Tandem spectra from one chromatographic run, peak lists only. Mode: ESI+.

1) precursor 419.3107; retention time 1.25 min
71.0439	46
85.0979	117
127.0723	348
149.0099	103
167.0033	20
219.9569	11
247.2956	15
261.2883	15
265.1256	13
273.0992	12
275.0735	999
289.1313	29
293.1503	441
297.3065	30
355.9507	17
356.9219	14
357.8961	21
358.7819	50
374.0184	33
374.9778	16
376.9559	18
377.7542	25
378.7461	117
384.3001	17
391.9572	24
400.9537	105
401.9305	97
402.8622	15

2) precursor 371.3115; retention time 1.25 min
92.8624	34
97.8999	32
101.0584	364
109.9645	29
111.0427	999
129.0529	940
147.0633	202
189.8348	29
192.0403	32
195.0333	137
266.9958	56
285.0056	297
316.8529	55
348.8975	81
355.0641	262
359.7208	33
361.9587	48

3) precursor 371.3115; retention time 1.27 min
111.1274	18
128.9798	236
147.0190	241
241.0543	296
259.1058	999
271.1044	15
353.1900	39
354.0851	39
355.0750	390

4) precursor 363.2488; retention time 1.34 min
99.0075	309
148.9759	202
156.9296	14
190.8043	17
205.1640	15
244.0217	12
247.0481	999
265.1550	151
287.0348	12
299.8499	14
300.8571	26
304.7976	14
319.0692	24
321.8935	24
322.8993	11
327.3441	31
335.9720	11
344.9723	182
346.0466	65

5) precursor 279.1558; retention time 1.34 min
95.0842	150
135.1142	147
148.8613	107
149.0209	999
179.0330	125
225.7985	103
234.8918	100
240.9050	97
255.9098	102
259.1015	104
261.2186	202
261.2547	119
279.1590	288

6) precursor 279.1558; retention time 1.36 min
81.0941	20
109.1016	12
123.1038	13
149.0125	138
153.0644	11
161.1104	16
163.0436	16
167.0484	89
169.0894	11
175.0556	11
177.0641	15
205.1363	999
223.1534	16
233.2382	34
235.0007	29
236.8936	28
237.8640	51
238.7994	21
243.2902	39
247.1044	21
251.2175	14
261.2519	254
262.0576	35

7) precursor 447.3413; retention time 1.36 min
93.9244	39
138.9911	57
149.0211	241
179.0328	155
181.0314	64
213.0324	36
285.6842	33
307.0340	34
318.8516	129
356.8965	217
358.8941	432
369.0962	44
389.7680	57
407.7831	999
417.7792	218

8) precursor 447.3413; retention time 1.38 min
98.8957	102
127.0968	33
140.9965	646
149.0286	89
257.1894	24
287.2487	20
289.0985	999
305.1926	26
307.1072	470
307.7812	30
327.3724	21
343.0999	62
362.1791	102
367.1063	27
370.3500	29
382.9427	34
383.9186	21
387.1122	38
388.7619	90
402.8974	170
403.9251	51
405.2875	56
405.8904	87
412.1967	29
428.9400	71
429.9166	225
431.0754	513
438.7045	27

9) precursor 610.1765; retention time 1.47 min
147.0653	10
149.0431	154
167.0524	21
221.0814	304
225.0392	23
227.9232	14
229.9205	14
239.0917	113
263.2458	10
266.9963	50
268.9717	12
281.0477	186
285.0061	276
299.0581	166
318.8542	11
344.9729	39
355.0655	999
389.1711	11
400.9796	120
415.0314	85
418.9911	59
489.0441	19

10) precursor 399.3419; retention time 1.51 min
101.0586	219
101.0951	100
111.0427	740
129.0529	599
143.0086	140
147.0645	53
149.1072	33
199.0701	999
255.1912	126
299.1576	301
367.7417	169
377.7356	87
381.3133	59

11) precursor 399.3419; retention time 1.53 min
111.0396	31
126.9982	13
129.0096	124
199.0220	68
224.9863	10
241.1553	11
255.1105	999
269.1975	14
273.2630	241
295.2730	11
299.1330	699
300.2595	26
333.7899	11
335.8364	19
337.1431	11
338.9000	46
339.9229	47
354.1050	12
355.0140	14
355.9759	16
356.9207	12
357.8266	45
358.7417	32
371.2593	12
371.9172	13
372.9450	15
381.0453	106
382.0113	55

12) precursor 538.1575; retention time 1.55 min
125.9294	62
149.0432	745
150.0422	91
151.0398	140
175.9675	81
179.0315	110
201.1433	70
221.0811	104
223.0641	108
229.9214	235
255.1550	61
267.9643	213
269.9627	315
281.0479	596
282.0470	289
283.0444	775
299.0576	715
300.0584	270
301.0551	706
343.0081	160
346.9706	159
359.0221	71
361.0215	162
417.0292	999
449.8276	85
498.7181	190
505.0970	170
512.2095	62

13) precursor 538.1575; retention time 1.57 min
280.9994	77
282.1318	17
282.9602	105
299.0355	20
335.2082	21
339.3711	15
430.9029	17
448.8153	11
453.2880	21
475.1616	17
475.8225	23
476.8376	10
477.7871	21
478.9733	49
493.9807	22
494.8471	27
496.7862	20
505.1683	258
519.2289	20
519.9168	110
521.1891	999
538.1619	17

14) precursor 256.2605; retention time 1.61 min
81.0802	26
98.9263	30
123.1030	72
129.0485	32
137.1205	48
143.0970	33
154.1644	26
157.1109	60
165.0204	59
173.0165	33
179.1375	37
183.1686	81
192.9622	30
195.9822	101
197.0898	230
198.1248	67
199.0938	31
210.1908	101
210.9272	46
211.9475	99
212.8184	55
213.9951	143
214.9363	149
215.9255	393
220.2539	394
221.0804	30
238.1847	999
239.1022	841

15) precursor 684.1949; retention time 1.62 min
146.0651	42
149.0427	304
167.0535	60
221.0810	447
225.0394	304
239.0913	177
259.7858	38
264.8322	42
281.0475	182
285.0052	203
290.0387	37
299.0585	136
303.1950	39
305.6728	37
341.0135	762
355.0651	697
359.0233	999
387.4272	40
400.9797	200
405.3424	39
418.7376	40
429.0828	404
433.3163	35
474.9944	53
487.3593	40
500.8307	47
562.1976	40
644.5874	40

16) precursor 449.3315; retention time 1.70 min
109.0954	411
274.2614	109
284.9507	134
289.1707	243
291.2313	536
308.2407	233
309.1087	171
315.8706	247
319.9411	128
346.4072	145
363.7549	162
364.7944	146
373.9086	165
385.7777	115
386.8379	315
388.0662	205
389.2649	535
393.1625	105
403.6794	129
405.0631	380
405.8842	161
407.7704	300
408.8871	128
413.1136	210
425.8511	120
430.9349	999
431.9780	490
432.9178	666

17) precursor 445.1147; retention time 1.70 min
106.8828	59
110.9304	69
120.0574	53
135.8355	67
149.0437	134
161.2013	75
179.0330	197
206.1398	63
239.9310	66
309.7770	70
316.8569	189
326.8498	88
341.0143	165
345.7464	69
356.8953	630
359.0235	369
365.1439	64
405.7859	999
414.2926	61
415.7790	194

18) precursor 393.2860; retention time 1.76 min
113.1293	320
115.1011	69
149.0254	316
150.0465	334
151.0374	450
167.0960	91
168.0425	94
169.1059	90
193.1412	63
247.2896	79
262.2829	103
279.1609	133
280.2226	775
281.2113	859
302.8764	81
305.3592	76
331.1414	134
332.8415	104
335.3907	106
349.1690	291
349.8589	92
351.9205	196
352.8793	283
354.7109	75
357.4070	188
365.9387	150
375.4489	999
376.1726	376

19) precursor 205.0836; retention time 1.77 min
99.9926	120
120.9802	157
121.0997	195
131.0003	116
135.1148	248
138.9906	308
140.9973	179
143.0085	179
145.0244	263
146.0327	588
149.1305	170
161.0560	999
163.0017	199
163.0340	154
163.1453	191
163.9654	405
164.0438	226
174.0377	178
187.1094	337
188.0185	162
205.0863	877

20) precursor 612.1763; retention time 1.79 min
112.0682	61
148.9572	79
149.0432	205
220.2727	75
221.0817	315
223.0776	118
229.9238	98
239.0907	127
281.0500	169
283.0470	91
285.0066	267
286.0082	95
287.0016	220
299.0600	153
300.0601	118
355.0653	647
356.0652	391
357.0632	999
417.0316	139
514.1659	94
527.1592	60
528.2465	68
575.2992	62
602.1836	59

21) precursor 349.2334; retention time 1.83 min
85.1167	410
99.1324	247
148.9764	553
191.0847	146
195.1255	190
233.0784	999
239.2031	71
247.0221	482
251.0870	269
261.1955	41
264.9757	153
286.1147	73
286.8481	205
289.9138	51
291.7520	42
293.1347	46
304.2661	120
306.1602	63
307.0772	128
308.0048	163
308.9245	105
312.9310	73
313.8377	101
321.3505	49
330.8018	151
331.7912	657
332.8776	44
340.1345	133

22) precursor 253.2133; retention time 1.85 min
69.0927	21
111.1100	49
115.1379	17
125.0546	25
137.0790	18
139.0805	19
142.9287	30
147.1121	15
157.0788	17
165.1988	50
169.0894	33
174.9512	26
183.0494	15
193.1966	105
195.0777	108
197.0706	85
205.2415	21
210.9506	49
211.9640	43
212.9583	24
217.2137	246
221.1171	41
223.0989	14
225.2185	51
231.1860	32
235.1797	999
236.2436	61
237.0871	22

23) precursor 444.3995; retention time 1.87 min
247.2009	128
255.0127	121
273.2117	83
303.9401	75
359.8929	101
363.9802	155
364.6524	82
371.6636	90
382.1113	158
383.9454	204
384.8960	331
386.2519	133
388.8919	83
398.4641	90
399.6577	232
400.8618	285
402.8701	88
403.7564	342
409.0937	149
413.9867	110
416.7497	95
420.9809	131
422.1566	220
425.8795	801
426.8037	999
427.7507	65
429.1409	85
435.7056	154

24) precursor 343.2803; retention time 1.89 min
95.0141	33
95.0488	27
114.0291	28
144.0616	38
229.9214	91
240.2300	82
243.0961	48
267.7112	31
316.8536	184
318.8541	58
319.8547	84
320.8501	999
326.8491	38
330.8459	336
335.2946	30

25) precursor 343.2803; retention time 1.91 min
101.0247	23
113.1145	108
118.9783	320
143.0720	47
164.8781	46
191.1233	64
213.1610	95
231.0815	999
240.2428	219
243.1105	346
245.1735	31
245.9125	32
257.9210	56
261.2018	55
269.0792	63
282.1543	74
283.1882	87
283.9085	26
287.2773	24
297.0892	42
298.9809	96
302.9376	77
307.0001	65
308.2910	49
325.0605	165
326.1745	294
334.2118	37
343.2804	67

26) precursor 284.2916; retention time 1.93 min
125.1171	48
130.1104	72
138.9827	52
144.0650	50
150.1422	45
151.1941	39
167.8680	32
177.1338	84
187.1096	56
200.2332	31
211.1695	64
219.9178	62
225.2179	90
225.9917	34
228.9729	84
232.8909	29
238.2985	36
239.1727	316
240.1926	43
240.9539	48
242.9210	110
243.9699	115
245.7962	29
249.2899	175
256.1265	47
256.8706	59
266.1855	528
267.1593	999

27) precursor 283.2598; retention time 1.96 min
95.0959	54
127.1300	41
135.1803	35
137.1410	22
155.1400	18
169.1588	41
172.9447	18
177.2297	19
185.1824	41
195.2272	38
197.1152	20
208.9409	44
213.1811	65
219.1825	66
221.1964	22
223.1547	42
227.2001	136
229.1648	20
237.1916	35
239.0875	27
241.0915	18
241.9054	101
247.2496	310
248.2896	46
251.3024	30
255.2446	70
265.2697	999
266.3094	202

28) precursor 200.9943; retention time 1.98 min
90.9535	22
100.9556	213
101.0577	41
108.0429	174
111.0425	84
114.0536	128
115.9788	139
118.9659	331
122.0575	21
129.0534	30
133.9890	108
136.9519	113
142.0021	64
142.0329	26
155.8796	57
157.0249	100
159.0044	78
159.9680	999
170.0078	27
173.8915	63
177.9781	264

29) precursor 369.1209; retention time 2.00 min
95.9753	13
98.9361	14
123.0752	14
216.8097	14
291.8149	15
302.1877	15
318.8511	28
327.0733	901
338.2945	14
369.1198	999

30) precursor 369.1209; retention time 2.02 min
125.0039	31
147.0155	41
154.9521	27
164.0892	33
184.0608	41
190.0700	34
213.9265	32
234.9652	40
256.1700	30
279.0844	61
281.0722	66
283.2912	75
306.9045	74
309.0172	97
309.8816	86
311.1730	40
313.1614	148
322.0489	35
323.3879	52
325.9938	59
327.1107	999
328.0032	55
328.8803	53
334.7888	29
350.9952	444
352.1035	150
352.7519	30
360.8419	81

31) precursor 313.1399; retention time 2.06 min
91.0532	289
95.0841	261
101.0586	347
111.0426	999
129.0531	892
183.0986	957
190.1479	147
255.8851	387
271.1645	393
280.0360	146
280.8074	390
289.8083	401

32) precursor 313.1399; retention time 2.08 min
93.0340	107
110.9824	188
115.1510	88
116.9525	78
129.0995	436
134.9736	93
158.9139	57
161.1103	42
163.9995	79
180.9626	75
187.0348	128
197.0538	46
201.1207	215
205.0333	999
215.0565	170
227.2828	42
239.0495	323
241.1530	165
253.0700	403
257.3209	123
267.1721	153
271.1508	68
272.0359	470
281.1960	151
285.2688	93
286.1771	93
295.1866	423

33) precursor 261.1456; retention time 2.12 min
140.9707	41
175.1853	61
187.0369	33
189.1877	122
199.1062	73
200.9995	39
216.7656	429
219.0037	92
219.8965	191
225.0721	199
233.0466	180
243.1471	999
243.9419	206

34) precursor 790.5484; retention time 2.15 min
417.3938	34
477.8826	210
512.4793	150
605.6609	999
692.9895	36
727.8464	108
730.6722	90
734.4659	81
772.7052	164

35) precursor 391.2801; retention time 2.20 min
113.0641	289
148.9670	832
166.9702	179
260.9754	241
277.9052	13
279.1134	999
373.0893	16

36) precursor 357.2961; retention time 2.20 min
115.0376	364
143.0873	24
179.9070	15
227.9225	141
237.9173	37
267.9644	367
287.0029	79
298.8445	31
316.8541	999
317.8581	51
323.0128	21
326.8492	258
326.9123	19
352.2451	18
357.2947	16

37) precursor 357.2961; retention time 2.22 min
71.0737	13
113.0315	100
114.9451	346
132.9315	265
226.2470	17
227.0869	208
245.0847	999
293.8387	12
296.9197	18
311.3105	11
315.8635	57
316.7802	15
339.0496	76
339.9602	107
341.0026	10

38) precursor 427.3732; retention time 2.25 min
101.0585	490
111.0426	999
129.0529	618
136.0602	83
147.0631	62
157.9971	16
166.8663	17
185.1151	20
249.8392	16
269.2076	54
272.9013	17
290.3537	18
356.8802	19

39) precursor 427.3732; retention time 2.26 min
111.0700	39
128.9759	130
141.1136	26
147.0177	10
269.1254	999
269.9973	11
287.1469	250
315.1383	12
409.0005	24
410.1714	37

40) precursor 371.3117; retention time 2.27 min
94.9902	36
101.0584	510
111.0426	999
116.9663	43
121.9046	32
129.0529	854
138.9908	65
147.0630	169
155.0332	35
195.0329	130
237.0518	38
285.0059	341
316.8545	60
329.0805	55
339.8597	35
355.0643	144
361.9619	56

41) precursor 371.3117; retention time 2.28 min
111.1133	25
128.9870	233
147.0194	206
241.0773	363
259.1380	999
282.9569	17
311.0349	15
329.8184	12
353.0162	30
354.0909	35
355.0543	483
356.1089	36

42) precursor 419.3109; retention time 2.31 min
85.1054	90
127.0396	378
148.9603	124
167.0364	27
197.1228	14
273.2387	12
275.0899	999
293.1505	359
297.2429	16
347.1552	18
348.2602	13
355.8958	18
356.8774	12
358.8786	27
359.8173	11
365.3102	11
374.8070	44
377.8548	29
378.7926	48
383.1903	15
391.8555	51
397.1896	16
400.9840	121
402.1757	59
411.7986	17

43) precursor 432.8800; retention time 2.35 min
99.0410	12
208.9631	78
210.9405	90
211.7506	12
212.8708	19
318.9084	123
320.8678	999
322.8848	716
391.7764	27
395.0110	12
415.0440	60
416.2053	15

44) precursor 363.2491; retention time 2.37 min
99.1190	310
144.0711	10
148.9641	180
247.0649	999
249.2072	12
265.1853	169
287.0850	21
300.0557	37
303.0500	12
305.2438	22
319.0785	15
322.9284	21
327.8538	18
345.0153	121
346.1019	24

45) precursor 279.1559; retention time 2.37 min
95.0849	120
109.0997	179
121.0990	131
123.1158	95
133.1003	101
135.1118	95
149.0214	999
177.0910	127
179.0336	201
198.8908	134
229.9218	170
232.8322	87
243.2112	106
261.1471	133
261.2185	280
277.2535	101

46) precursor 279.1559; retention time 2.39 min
147.1060	14
149.0169	207
160.2099	11
163.1623	48
167.0921	169
187.2055	11
193.1337	13
197.0881	22
203.0827	11
204.9891	999
218.9038	34
223.0884	32
233.2061	51
243.2024	135
251.1814	60
255.7394	14
261.1595	315
262.2343	37

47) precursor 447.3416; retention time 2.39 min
121.9473	25
138.9911	47
149.0214	96
179.0326	128
181.0304	47
182.1676	26
201.0647	29
293.7622	27
316.8547	56
318.8529	127
326.8457	25
328.8476	55
342.2014	26
356.8946	166
358.8939	525
378.8365	29
407.7833	999
417.7781	215

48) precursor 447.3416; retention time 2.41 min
99.0376	132
141.1614	478
148.9881	165
154.0368	25
167.0640	74
270.9022	28
289.1653	999
307.1732	806
321.0217	43
327.1607	34
341.9845	25
343.0493	26
348.9788	60
350.0096	62
356.8569	53
358.0145	28
365.2679	38
367.7706	24
376.3609	53
387.8600	38
393.1396	29
401.8094	25
402.9614	195
411.0903	36
419.9595	54
429.0219	181
430.2456	253
431.0663	531

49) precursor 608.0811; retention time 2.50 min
137.9400	115
143.9597	38
167.9742	52
186.0478	99
204.0022	999
204.7998	12
274.9337	17
307.0831	12
404.9797	634
510.1887	24
528.1019	16
535.7311	22
549.5190	11
572.0934	12
589.7855	19
591.3392	138
599.2896	18

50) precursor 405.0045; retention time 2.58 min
96.9975	193
209.0134	53
227.1595	46
247.1478	27
261.1920	19
274.2477	21
274.9142	701
276.0277	16
279.2289	41
285.0746	55
289.0576	23
292.8876	391
305.1693	36
307.0074	999
324.1173	17
330.1689	27
341.2400	23
342.1467	25
359.2951	26
360.2267	37
363.8392	22
366.6552	17
369.0675	65
373.1252	30
386.3439	24
387.2495	189
388.2285	77
396.1375	25

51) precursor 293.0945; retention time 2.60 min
101.1344	11
159.9960	999
160.8732	13
247.0497	163
257.1829	22
275.1159	121

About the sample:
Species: Homo sapiens
MS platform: LTQ Orbitrap Velos
Study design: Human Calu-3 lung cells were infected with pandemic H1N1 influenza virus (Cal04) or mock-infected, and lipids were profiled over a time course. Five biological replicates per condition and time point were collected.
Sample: treatment: mock infection; method: lipidomics LC-MS/MS, positive mode, C18 column, LTQ Orbitrap Velos; extract: MPLEx chloroform/methanol, organic phase (lipids); material: cultured lung cells, lipid extract; strain: Calu-3; time: 48 h
Title: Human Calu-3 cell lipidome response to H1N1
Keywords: omics, lipidomics, H7N9
Accession: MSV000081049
